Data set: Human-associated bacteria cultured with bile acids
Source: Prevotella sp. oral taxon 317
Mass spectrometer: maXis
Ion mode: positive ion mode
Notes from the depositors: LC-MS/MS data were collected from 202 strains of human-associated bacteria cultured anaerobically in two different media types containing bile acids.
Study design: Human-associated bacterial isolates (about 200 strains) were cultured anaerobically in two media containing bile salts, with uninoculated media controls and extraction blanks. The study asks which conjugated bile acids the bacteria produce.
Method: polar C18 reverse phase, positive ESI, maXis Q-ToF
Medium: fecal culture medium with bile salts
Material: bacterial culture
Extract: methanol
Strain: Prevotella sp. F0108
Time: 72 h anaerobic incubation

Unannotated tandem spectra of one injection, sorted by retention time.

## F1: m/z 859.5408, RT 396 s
(138.1008 4) | (184.0731 6) | (280.2969 5) | (283.0174 5) | (292.3013 14) | (320.8670 9) | (658.6500 5) | (672.6076 4) | (857.4073 5) | (859.5428 100)

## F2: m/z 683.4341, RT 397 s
(90.9767 1) | (346.7983 1) | (355.0673 1) | (359.0254 2) | (412.8733 2) | (478.2115 1) | (481.8085 1) | (500.1505 1) | (597.3368 1) | (683.4346 100)

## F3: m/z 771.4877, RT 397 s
(158.9632 4) | (184.0734 28) | (226.8812 3) | (226.9530 20) | (294.9374 3) | (297.2788 2) | (362.1019 3) | (627.5353 3) | (768.5083 3) | (771.4882 100)

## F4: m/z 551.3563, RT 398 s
(95.0842 1) | (127.0384 2) | (183.1085 2) | (188.0672 1) | (238.9322 1) | (239.0872 1) | (345.2364 2) | (425.2154 4) | (548.3743 1) | (551.3547 100)

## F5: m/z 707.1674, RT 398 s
(86.0945 3) | (124.9956 3) | (184.0735 100) | (185.0778 10) | (186.0694 2) | (200.9554 2) | (216.9276 2) | (230.1211 2) | (302.9838 2) | (707.1659 34)

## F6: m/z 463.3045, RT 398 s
(83.0600 4) | (132.9861 5) | (183.0994 3) | (184.8922 11) | (235.1337 3) | (281.0501 5) | (297.1412 3) | (403.2639 3) | (407.1129 4) | (463.3019 100)

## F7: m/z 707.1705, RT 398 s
(86.0968 7) | (125.0008 3) | (184.0739 100) | (184.8949 2) | (185.0755 7) | (200.9514 4) | (226.9545 3) | (707.1670 30)

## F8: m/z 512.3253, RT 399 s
(232.1291 4) | (242.8531 4) | (256.2608 10) | (276.2877 5) | (283.2695 5) | (310.8422 4) | (333.9085 5) | (345.2516 5) | (509.3288 6) | (512.3267 100)

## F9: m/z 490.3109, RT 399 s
(89.0606 3) | (90.9744 4) | (158.9683 3) | (184.8967 3) | (226.9524 4) | (252.1223 3) | (311.2591 3) | (487.3197 4) | (488.3654 3) | (490.3126 100)

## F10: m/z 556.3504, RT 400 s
(133.0818 11) | (169.1234 10) | (184.0776 11) | (226.9508 16) | (238.9228 17) | (490.3157 20) | (536.9936 13) | (553.3580 23) | (553.8694 10) | (556.3504 100)

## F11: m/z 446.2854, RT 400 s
(79.0511 6) | (128.9476 6) | (155.1092 7) | (389.2535 6) | (408.3665 7) | (443.3069 7) | (443.3388 12) | (444.1035 7) | (444.3241 7) | (446.2822 100)

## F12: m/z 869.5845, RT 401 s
(184.0814 11) | (200.9486 6) | (264.9286 6) | (284.9307 5) | (390.8816 5) | (393.9451 6) | (566.5536 7) | (683.6526 5) | (688.6246 5) | (869.5820 100)

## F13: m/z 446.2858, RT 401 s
(89.0586 11) | (128.9531 40) | (150.0213 10) | (377.2104 9) | (443.2400 10) | (443.3329 67) | (443.4346 9) | (444.3014 13) | (444.3401 37) | (446.2886 100)

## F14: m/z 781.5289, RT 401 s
(86.0974 5) | (146.9834 4) | (174.9505 6) | (184.0735 16) | (252.2669 3) | (288.1614 3) | (320.8654 3) | (598.5673 3) | (723.5396 3) | (781.5250 100)

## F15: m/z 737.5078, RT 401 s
(123.0987 3) | (184.0741 31) | (186.0744 4) | (200.9464 4) | (226.9525 3) | (343.2281 3) | (378.9159 3) | (639.8821 3) | (727.5471 3) | (737.5016 100)

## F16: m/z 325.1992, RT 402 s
(81.0666 8) | (107.0856 8) | (181.0017 7) | (187.2189 6) | (214.1398 16) | (225.1089 7) | (255.1061 8) | (269.1364 8) | (325.1985 100)

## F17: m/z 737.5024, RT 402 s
(86.0969 4) | (126.0541 5) | (184.0727 50) | (185.0810 6) | (226.9532 6) | (464.7629 4) | (559.5024 4) | (735.4886 4) | (735.5867 4) | (737.5040 100)

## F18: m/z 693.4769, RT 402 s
(90.9765 6) | (214.1320 2) | (218.9303 4) | (226.9511 9) | (242.9221 3) | (292.2545 2) | (553.5058 2) | (690.6159 3) | (691.3848 3) | (693.4777 100)

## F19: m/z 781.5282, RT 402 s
(146.9781 5) | (184.0735 34) | (200.9432 6) | (226.9542 9) | (310.9292 7) | (317.2451 5) | (598.5809 5) | (599.5496 7) | (722.5445 6) | (781.5280 100)

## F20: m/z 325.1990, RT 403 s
(120.0877 52) | (123.1202 43) | (167.9949 78) | (184.2100 100) | (186.2225 41) | (186.8938 43) | (186.9129 84) | (187.2253 43) | (268.1211 40) | (310.3151 42)

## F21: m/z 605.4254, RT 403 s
(90.9789 7) | (103.0410 5) | (109.1008 4) | (128.9534 5) | (184.8815 4) | (200.9539 31) | (226.9495 5) | (336.9227 7) | (389.2615 4) | (605.4275 100)

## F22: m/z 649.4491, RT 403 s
(98.0692 7) | (133.0510 7) | (184.8887 10) | (200.9431 9) | (264.2665 21) | (307.8380 9) | (519.4254 7) | (635.4194 7) | (647.7198 7) | (649.4504 100)

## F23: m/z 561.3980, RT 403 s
(90.9765 9) | (148.1084 4) | (184.0755 6) | (226.9506 11) | (252.8718 4) | (309.2024 5) | (352.9107 4) | (559.5231 4) | (559.8109 5) | (561.3965 100)

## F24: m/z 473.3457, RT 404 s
(91.0345 4) | (178.2263 3) | (184.8893 3) | (200.9519 23) | (227.9651 3) | (273.1602 3) | (285.2574 3) | (289.0939 4) | (315.1581 3) | (473.3436 100)

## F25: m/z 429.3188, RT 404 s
(90.9756 18) | (124.1218 3) | (142.1273 4) | (158.9634 32) | (226.9522 11) | (240.2764 3) | (333.2331 3) | (427.3050 4) | (427.3340 3) | (429.3194 100)

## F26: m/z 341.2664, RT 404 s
(81.0685 7) | (85.1028 13) | (93.0722 11) | (107.0815 6) | (108.0928 8) | (114.1284 12) | (129.1278 7) | (163.1422 7) | (179.0969 6) | (341.2664 100)

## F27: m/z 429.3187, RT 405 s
(90.9760 100) | (151.0304 12) | (158.9653 67) | (184.8884 25) | (187.0708 9) | (226.9521 28) | (230.0053 13) | (427.3071 16) | (427.4137 11) | (429.3224 88)

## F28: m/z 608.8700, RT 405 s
(89.0619 5) | (161.0209 5) | (200.9525 100) | (249.1028 5) | (265.9602 4) | (292.8748 8) | (323.0786 5) | (336.9250 17) | (404.9193 7) | (606.4251 5)

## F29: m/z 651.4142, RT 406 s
(184.8842 15) | (216.9202 14) | (264.2683 31) | (265.2718 12) | (311.8412 14) | (378.8977 19) | (585.8846 14) | (626.5152 15) | (649.4428 36) | (651.4142 100)

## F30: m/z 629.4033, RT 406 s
(158.9667 26) | (167.0815 17) | (226.9503 13) | (233.1707 15) | (429.0253 17) | (591.8937 15) | (592.4017 15) | (627.1016 18) | (627.5393 17) | (629.4004 100)
